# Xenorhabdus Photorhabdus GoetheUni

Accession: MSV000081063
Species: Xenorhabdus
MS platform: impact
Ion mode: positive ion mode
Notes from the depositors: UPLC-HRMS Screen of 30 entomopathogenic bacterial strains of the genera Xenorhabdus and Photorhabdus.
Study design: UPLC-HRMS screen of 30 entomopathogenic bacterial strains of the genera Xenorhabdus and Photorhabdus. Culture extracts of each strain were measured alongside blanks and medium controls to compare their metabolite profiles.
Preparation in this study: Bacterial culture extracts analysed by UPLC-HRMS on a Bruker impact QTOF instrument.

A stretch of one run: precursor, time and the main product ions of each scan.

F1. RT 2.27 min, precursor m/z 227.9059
{132.043, 100}
{95.084, 58}
{130.063, 48}
{121.064, 45}
{125.069, 42}
{145.928, 38}
{181.096, 36}
{104.047, 31}
{115.083, 30}
{118.941, 29}

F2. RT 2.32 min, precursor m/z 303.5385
{297.863, 100}
{298.197, 52}
{228.138, 34}
{289.866, 23}
{283.857, 14}
{95.084, 12}
{278.182, 11}
{270.183, 9}
{264.174, 9}
{290.198, 8}

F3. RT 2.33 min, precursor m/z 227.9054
{227.906, 100}
{213.144, 22}
{112.085, 21}
{95.084, 17}
{115.085, 9}
{95.059, 7}
{224.128, 7}
{181.097, 7}
{145.929, 6}
{157.107, 6}

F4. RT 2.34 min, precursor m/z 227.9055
{227.906, 100}
{112.085, 22}
{213.143, 18}
{95.083, 14}
{115.085, 10}
{145.929, 8}
{206.145, 8}
{221.157, 7}
{181.097, 5}
{220.906, 5}

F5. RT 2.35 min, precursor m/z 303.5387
{297.863, 100}
{298.198, 48}
{289.866, 27}
{228.139, 17}
{283.856, 14}
{278.179, 12}
{264.172, 11}
{290.200, 7}
{284.191, 6}
{95.084, 4}

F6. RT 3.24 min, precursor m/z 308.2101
{95.084, 100}
{130.065, 85}
{112.085, 85}
{115.087, 48}
{228.138, 37}
{268.846, 34}
{132.043, 33}
{95.060, 32}
{116.090, 27}
{302.867, 26}

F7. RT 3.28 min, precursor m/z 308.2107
{308.210, 100}
{294.203, 21}
{302.870, 19}
{303.204, 6}
{282.853, 4}
{268.844, 4}
{288.863, 3}
{294.870, 3}
{112.086, 2}
{269.179, 2}

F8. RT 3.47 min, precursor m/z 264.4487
{183.091, 100}
{261.139, 42}
{129.069, 26}
{156.079, 21}
{128.060, 17}
{184.094, 15}
{129.100, 15}
{262.142, 11}
{130.065, 8}
{103.052, 5}

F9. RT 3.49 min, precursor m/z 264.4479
{261.138, 100}
{129.101, 50}
{183.091, 32}
{262.142, 23}
{257.196, 9}
{260.192, 6}
{130.086, 6}
{184.095, 6}
{97.100, 5}
{147.112, 5}

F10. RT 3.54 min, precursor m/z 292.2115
{129.100, 100}
{292.209, 44}
{130.064, 33}
{264.950, 32}
{157.083, 32}
{95.083, 31}
{272.181, 31}
{130.081, 31}
{214.127, 25}
{156.075, 23}

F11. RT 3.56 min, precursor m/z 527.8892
{314.171, 100}
{524.308, 32}
{315.174, 21}
{527.890, 14}
{525.311, 11}
{217.118, 11}
{211.144, 7}
{308.196, 3}
{183.150, 3}
{316.176, 2}

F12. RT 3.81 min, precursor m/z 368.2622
{368.262, 100}
{129.101, 8}
{362.920, 6}
{362.259, 3}
{257.196, 2}
{363.255, 2}
{131.084, 2}
{130.084, 1}
{357.245, 1}
{356.914, 1}

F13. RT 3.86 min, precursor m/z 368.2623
{368.262, 100}
{129.101, 7}
{362.921, 5}
{362.259, 2}
{257.197, 2}
{363.255, 1}
{130.084, 1}
{356.916, 1}
{131.084, 1}
{357.249, 1}

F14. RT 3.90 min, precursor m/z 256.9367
{183.091, 100}
{222.127, 67}
{120.079, 65}
{240.138, 28}
{122.059, 27}
{129.101, 27}
{241.153, 19}
{110.069, 18}
{156.079, 13}
{223.133, 13}

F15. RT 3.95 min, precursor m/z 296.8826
{123.077, 100}
{129.101, 96}
{211.088, 54}
{110.069, 50}
{120.080, 47}
{122.070, 36}
{139.086, 33}
{283.110, 32}
{212.090, 27}
{156.103, 27}

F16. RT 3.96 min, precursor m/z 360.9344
{129.101, 100}
{95.084, 17}
{257.198, 13}
{130.104, 10}
{147.112, 9}
{360.934, 9}
{101.104, 7}
{240.170, 6}
{139.086, 6}
{223.143, 6}

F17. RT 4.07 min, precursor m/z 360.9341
{360.934, 100}
{129.101, 11}
{355.259, 9}
{356.934, 5}
{357.268, 5}
{358.266, 4}
{257.197, 3}
{354.930, 2}
{95.084, 2}
{130.085, 2}

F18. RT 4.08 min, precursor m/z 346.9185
{143.117, 100}
{312.191, 48}
{270.954, 43}
{211.142, 37}
{217.119, 37}
{129.102, 37}
{183.148, 33}
{185.080, 30}
{226.145, 28}
{120.080, 27}

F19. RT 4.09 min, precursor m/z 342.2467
{270.952, 100}
{271.203, 54}
{292.210, 36}
{342.246, 34}
{267.954, 28}
{129.101, 24}
{269.201, 14}
{132.100, 13}
{110.069, 12}
{268.204, 12}

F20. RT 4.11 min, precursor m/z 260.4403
{183.091, 100}
{156.079, 16}
{129.101, 15}
{184.094, 9}
{201.100, 6}
{120.081, 5}
{157.965, 5}
{129.067, 5}
{110.070, 4}
{144.100, 4}

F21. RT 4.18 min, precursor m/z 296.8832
{129.101, 100}
{257.248, 86}
{296.883, 63}
{275.193, 50}
{283.107, 47}
{147.112, 44}
{294.709, 32}
{290.199, 25}
{109.100, 25}
{95.083, 23}

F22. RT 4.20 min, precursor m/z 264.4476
{261.138, 100}
{183.092, 39}
{262.141, 24}
{129.101, 12}
{262.096, 9}
{257.196, 5}
{156.079, 5}
{184.094, 5}
{147.111, 3}
{97.099, 3}

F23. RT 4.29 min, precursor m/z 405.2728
{405.273, 100}
{217.117, 27}
{213.072, 16}
{211.145, 11}
{312.190, 10}
{129.101, 9}
{244.129, 9}
{156.074, 6}
{159.075, 6}
{116.070, 6}

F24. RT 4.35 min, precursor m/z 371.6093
{244.165, 100}
{167.081, 62}
{233.096, 45}
{129.101, 37}
{185.091, 34}
{217.133, 22}
{245.148, 22}
{368.263, 17}
{245.130, 13}
{147.112, 13}

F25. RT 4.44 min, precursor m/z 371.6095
{129.101, 100}
{365.939, 50}
{361.940, 48}
{368.263, 38}
{296.883, 25}
{366.272, 25}
{297.217, 22}
{257.197, 22}
{95.084, 18}
{362.272, 17}

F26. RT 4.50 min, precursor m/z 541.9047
{541.905, 100}
{129.101, 6}
{533.396, 2}
{532.899, 2}
{257.197, 2}
{533.897, 1}
{385.294, 1}
{147.112, 1}
{275.208, 1}
{477.858, 1}

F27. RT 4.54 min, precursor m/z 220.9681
{129.101, 100}
{130.085, 12}
{147.112, 8}
{101.105, 8}
{130.103, 6}
{102.089, 4}
{205.133, 4}
{107.084, 4}
{111.090, 4}
{95.084, 3}

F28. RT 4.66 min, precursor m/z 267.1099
{129.101, 100}
{101.106, 12}
{130.085, 11}
{257.198, 10}
{205.134, 10}
{95.084, 10}
{147.112, 7}
{112.074, 7}
{222.160, 7}
{96.080, 6}

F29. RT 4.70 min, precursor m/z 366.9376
{366.938, 100}
{360.934, 15}
{129.101, 12}
{361.267, 11}
{257.196, 4}
{362.938, 3}
{292.211, 3}
{354.930, 3}
{95.083, 2}
{134.026, 2}

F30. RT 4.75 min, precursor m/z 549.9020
{549.903, 100}
{344.168, 47}
{244.128, 21}
{229.155, 17}
{129.100, 17}
{247.110, 10}
{284.139, 10}
{548.265, 10}
{257.200, 8}
{147.108, 8}

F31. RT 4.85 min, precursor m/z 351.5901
{120.079, 100}
{129.101, 84}
{296.885, 70}
{279.713, 48}
{205.096, 47}
{116.069, 37}
{188.069, 32}
{346.248, 28}
{257.197, 27}
{346.919, 26}

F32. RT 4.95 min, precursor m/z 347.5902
{116.070, 100}
{129.101, 100}
{274.960, 52}
{296.883, 52}
{251.150, 46}
{226.144, 35}
{279.712, 25}
{279.965, 23}
{257.197, 22}
{244.129, 20}

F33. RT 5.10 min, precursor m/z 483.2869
{215.139, 100}
{211.143, 14}
{216.142, 11}
{183.149, 10}
{316.186, 9}
{474.282, 9}
{417.739, 8}
{308.196, 7}
{483.286, 5}
{376.220, 4}

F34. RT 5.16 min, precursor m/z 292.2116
{129.101, 100}
{292.210, 59}
{260.164, 37}
{213.127, 25}
{96.079, 20}
{128.105, 15}
{257.198, 12}
{95.083, 12}
{231.139, 11}
{261.169, 9}

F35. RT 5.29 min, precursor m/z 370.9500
{370.950, 100}
{365.275, 8}
{129.101, 7}
{364.946, 2}
{365.943, 2}
{257.197, 2}
{367.943, 1}
{130.085, 1}
{359.934, 1}
{147.112, 1}

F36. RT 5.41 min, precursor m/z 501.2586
{230.113, 100}
{231.117, 12}
{213.087, 9}
{365.219, 8}
{116.069, 8}
{337.222, 7}
{133.059, 4}
{233.128, 4}
{501.261, 4}
{261.123, 4}

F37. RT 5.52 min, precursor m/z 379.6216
{376.280, 100}
{129.101, 51}
{375.943, 36}
{360.934, 24}
{365.940, 22}
{376.949, 21}
{361.268, 17}
{370.276, 14}
{257.197, 14}
{373.947, 10}

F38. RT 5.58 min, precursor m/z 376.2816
{376.281, 100}
{129.101, 17}
{370.278, 14}
{360.933, 5}
{257.197, 4}
{370.944, 4}
{292.211, 3}
{365.938, 3}
{361.267, 3}
{356.262, 3}

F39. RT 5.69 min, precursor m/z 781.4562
{344.183, 100}
{360.189, 54}
{197.128, 49}
{245.126, 49}
{244.131, 48}
{129.100, 39}
{294.182, 38}
{343.270, 36}
{136.073, 35}
{213.122, 33}

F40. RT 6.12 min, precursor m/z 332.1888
{122.095, 100}
{221.190, 71}
{204.069, 19}
{120.079, 17}
{129.101, 9}
{123.098, 9}
{222.193, 9}
{250.216, 9}
{95.084, 6}
{179.143, 6}

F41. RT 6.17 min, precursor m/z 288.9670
{286.237, 100}
{268.227, 51}
{129.101, 40}
{96.079, 34}
{114.090, 33}
{288.967, 21}
{287.241, 19}
{221.190, 19}
{269.229, 11}
{250.216, 9}

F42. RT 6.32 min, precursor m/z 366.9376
{221.190, 100}
{129.101, 72}
{250.216, 55}
{359.930, 46}
{361.940, 42}
{364.214, 34}
{222.193, 25}
{360.266, 24}
{364.936, 20}
{144.079, 20}

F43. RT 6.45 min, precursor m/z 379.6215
{129.101, 100}
{356.213, 77}
{364.727, 67}
{370.210, 42}
{159.092, 27}
{356.714, 27}
{347.699, 27}
{257.197, 22}
{365.228, 21}
{365.730, 15}

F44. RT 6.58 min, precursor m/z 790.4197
{790.424, 100}
{216.098, 16}
{129.101, 15}
{402.177, 10}
{159.092, 9}
{276.170, 8}
{773.400, 6}
{515.260, 5}
{272.176, 5}
{300.170, 4}

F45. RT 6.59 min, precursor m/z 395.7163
{129.101, 100}
{373.205, 95}
{120.079, 82}
{159.092, 69}
{381.718, 46}
{130.064, 45}
{373.707, 38}
{387.205, 31}
{382.219, 25}
{170.060, 23}

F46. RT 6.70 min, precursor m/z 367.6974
{129.101, 100}
{235.205, 79}
{96.079, 32}
{144.080, 26}
{236.208, 18}
{95.084, 14}
{264.232, 11}
{109.100, 9}
{282.243, 9}
{122.095, 9}

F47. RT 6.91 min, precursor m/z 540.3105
{473.275, 100}
{508.277, 54}
{295.190, 48}
{409.207, 46}
{293.037, 42}
{132.099, 39}
{528.284, 39}
{129.101, 38}
{268.226, 34}
{183.150, 30}

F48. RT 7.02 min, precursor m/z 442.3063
{96.079, 100}
{442.305, 24}
{129.101, 14}
{226.143, 5}
{97.082, 4}
{257.198, 2}
{128.069, 2}
{235.178, 2}
{140.067, 2}

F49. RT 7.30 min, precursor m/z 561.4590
{195.135, 100}
{292.224, 15}
{196.138, 10}
{213.146, 4}
{293.226, 3}

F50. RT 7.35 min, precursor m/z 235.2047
{134.095, 100}
{137.095, 89}
{122.095, 73}
{148.110, 70}
{232.206, 63}
{95.084, 53}
{235.207, 49}
{95.047, 47}
{109.100, 47}
{105.068, 38}

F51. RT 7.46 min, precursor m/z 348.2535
{96.079, 100}
{269.190, 86}
{129.101, 40}
{117.069, 32}
{316.227, 29}
{128.106, 23}
{131.084, 22}
{270.193, 16}
{185.133, 16}
{348.253, 16}

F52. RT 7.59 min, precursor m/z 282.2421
{172.983, 100}
{95.084, 24}
{171.976, 11}
{143.956, 8}
{198.999, 7}
{117.976, 6}
{173.986, 6}
{144.988, 6}
{174.980, 4}
{96.080, 4}

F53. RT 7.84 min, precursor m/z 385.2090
{143.071, 100}
{144.079, 79}
{129.101, 34}
{385.208, 30}
{160.075, 26}
{310.157, 21}
{198.150, 18}
{338.184, 14}
{122.097, 11}
{145.082, 9}

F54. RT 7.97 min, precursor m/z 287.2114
{98.094, 100}
{266.247, 89}
{124.111, 80}
{248.237, 69}
{249.221, 43}
{284.258, 42}
{95.084, 32}
{267.251, 17}
{285.261, 13}
{137.095, 12}

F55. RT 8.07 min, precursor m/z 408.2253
{408.225, 100}
{306.157, 50}
{390.215, 26}
{144.080, 21}
{193.074, 12}
{284.176, 10}
{307.161, 9}
{391.217, 9}
{141.101, 8}
{295.143, 5}

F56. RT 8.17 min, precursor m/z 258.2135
{183.091, 100}
{254.246, 24}
{95.084, 19}
{156.078, 14}
{236.236, 12}
{184.095, 11}
{237.240, 9}
{255.250, 8}
{96.079, 8}
{201.102, 7}

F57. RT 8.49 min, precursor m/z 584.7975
{133.084, 100}
{124.080, 48}
{399.189, 46}
{177.112, 46}
{146.093, 34}
{400.187, 32}
{102.065, 25}
{109.074, 23}
{168.107, 23}
{131.086, 22}

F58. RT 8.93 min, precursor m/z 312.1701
{122.059, 100}
{280.265, 28}
{124.110, 26}
{105.068, 21}
{96.079, 18}
{98.094, 14}
{144.079, 13}
{221.188, 12}
{95.084, 12}
{262.251, 11}

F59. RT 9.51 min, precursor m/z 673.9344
{338.208, 100}
{239.139, 90}
{451.293, 56}
{133.085, 43}
{168.102, 43}
{310.211, 36}
{229.155, 29}
{300.193, 29}
{564.378, 26}
{339.212, 25}

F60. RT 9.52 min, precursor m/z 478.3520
{478.355, 100}
{306.205, 89}
{332.223, 85}
{157.134, 36}
{249.147, 34}
{378.203, 34}
{298.147, 29}
{412.161, 26}
{96.077, 26}
{462.671, 24}
